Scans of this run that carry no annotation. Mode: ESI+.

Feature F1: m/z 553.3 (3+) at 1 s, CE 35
457.0;244, 533.6;287, 541.9;321, 575.4;342, 621.8;284, 632.0;575, 676.5;300, 690.5;999, 701.5;249, 747.0;207

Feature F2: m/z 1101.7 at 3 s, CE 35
486.3;83, 647.3;249, 665.2;999, 666.2;386, 667.3;89, 892.4;184, 1043.5;322, 1044.5;193, 1083.6;194, 1084.5;162

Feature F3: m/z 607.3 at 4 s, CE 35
363.2;104, 364.2;23, 395.2;999, 396.2;235, 575.2;27

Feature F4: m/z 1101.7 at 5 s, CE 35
485.4;111, 486.3;88, 647.4;175, 665.4;999, 666.3;336, 892.4;118, 1043.4;315, 1044.5;170, 1083.6;190, 1084.5;119

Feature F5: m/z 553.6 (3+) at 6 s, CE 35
457.2;328, 541.7;562, 575.5;644, 632.0;731, 676.3;345, 677.0;335, 690.3;999, 691.0;857, 701.5;320, 733.1;382

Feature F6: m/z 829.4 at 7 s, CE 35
583.3;999, 584.3;270, 645.2;62, 680.3;111, 692.6;69, 701.2;96, 710.0;308, 811.7;99, 812.4;78, 813.0;68

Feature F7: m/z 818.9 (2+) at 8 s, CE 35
440.0;224, 441.9;178, 680.0;522, 736.3;284, 737.1;302, 777.8;183, 778.6;212, 786.7;999, 809.7;167, 1164.5;253

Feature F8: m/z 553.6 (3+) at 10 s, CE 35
456.9;287, 541.6;316, 575.4;546, 622.0;382, 632.0;799, 676.6;429, 677.5;279, 690.2;749, 691.0;999, 732.9;288

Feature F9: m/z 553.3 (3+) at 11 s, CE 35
457.2;268, 533.6;236, 538.5;181, 575.5;361, 632.1;530, 676.5;346, 690.5;999, 691.4;246, 701.5;279, 733.1;245

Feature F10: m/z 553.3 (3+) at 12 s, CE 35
426.0;390, 541.8;460, 575.5;719, 621.9;379, 631.7;625, 681.9;409, 690.3;999, 691.0;746, 701.3;322, 733.0;381

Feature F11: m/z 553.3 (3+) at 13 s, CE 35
457.1;436, 533.5;524, 541.9;638, 575.5;744, 632.0;951, 677.0;410, 690.3;999, 691.0;965, 701.5;355, 733.1;429

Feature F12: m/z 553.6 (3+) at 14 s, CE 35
457.1;229, 533.7;285, 541.8;304, 575.4;419, 631.8;359, 632.5;270, 676.6;356, 690.5;999, 701.6;223, 733.0;286

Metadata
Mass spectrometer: LTQ-FT (Thermo Fisher Scientific)
Sample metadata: a blank or control run
Study: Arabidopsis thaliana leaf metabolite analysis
